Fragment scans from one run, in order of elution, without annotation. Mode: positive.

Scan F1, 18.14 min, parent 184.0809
moz: [82.9990,101.0082,101.9501,124.0245,142.0436,142.9748,143.0186,143.0542,161.0604,184.0805]
rel: [100,35,7,68,6,10,7,50,6,25]

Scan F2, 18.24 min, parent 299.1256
moz: [96.9510,112.9250,130.9389,152.9181,153.0107,187.0002,196.9204,198.1202,216.9486,236.9379,239.0187,240.9457,243.0634,256.9620,257.9656,299.1239]
rel: [13,4,81,5,6,100,3,6,36,8,4,6,33,5,14,63]

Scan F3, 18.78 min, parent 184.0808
moz: [82.9998,84.0835,101.0062,101.9524,124.0234,142.0686,143.0535]
rel: [100,18,26,15,38,13,50]

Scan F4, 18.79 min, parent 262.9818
moz: [71.9555,82.9972,98.9771,101.0114,101.9511,101.9830,104.9960,142.9833,143.0249,143.0570,162.0126,162.0270,180.9729,203.0692,203.0816,203.1033,203.1160,262.9825]
rel: [5,17,19,38,60,6,34,24,9,49,2,2,3,11,18,41,11,100]

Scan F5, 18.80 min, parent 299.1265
moz: [96.9497,96.9626,98.9780,130.9373,130.9527,136.9384,153.0095,172.9831,180.9749,187.0022,194.9222,194.9384,216.9491,238.9099,239.1089,243.0645,280.9495,299.1255]
rel: [14,4,9,70,14,3,9,4,23,100,15,14,14,7,4,52,7,91]

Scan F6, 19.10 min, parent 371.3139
moz: [59.0639,71.0859,101.0650,111.0457,129.0518,147.0666,188.8968,228.9753,248.9299,248.9533,250.9873,251.0589,259.1851,266.9921,293.1652,310.9836,354.2152,355.0703]
rel: [36,9,26,28,100,24,14,12,12,17,12,12,8,13,9,28,15,15]

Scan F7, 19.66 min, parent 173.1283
moz: [89.0328,89.0414,95.9232,98.9837,112.9229,113.0259,113.0634,113.9501,131.0819,154.9324,154.9538,154.9703,155.0688,173.1287]
rel: [14,3,3,6,100,7,7,17,41,24,12,4,10,73]

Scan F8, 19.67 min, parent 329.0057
moz: [80.9761,98.9840,174.9909,175.0042,176.9879,250.9992,252.9961,329.0019]
rel: [4,100,30,6,17,14,30,97]

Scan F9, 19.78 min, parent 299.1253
moz: [57.0729,96.9508,130.9377,153.0112,159.0403,168.8744,180.9733,187.0005,194.9274,216.9482,236.9335,238.9128,243.0629,254.8541,257.9646,280.9236,282.1477,299.1231]
rel: [8,13,79,8,3,3,6,100,5,8,3,6,51,9,11,11,6,62]

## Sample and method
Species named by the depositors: Homo sapiens
Project: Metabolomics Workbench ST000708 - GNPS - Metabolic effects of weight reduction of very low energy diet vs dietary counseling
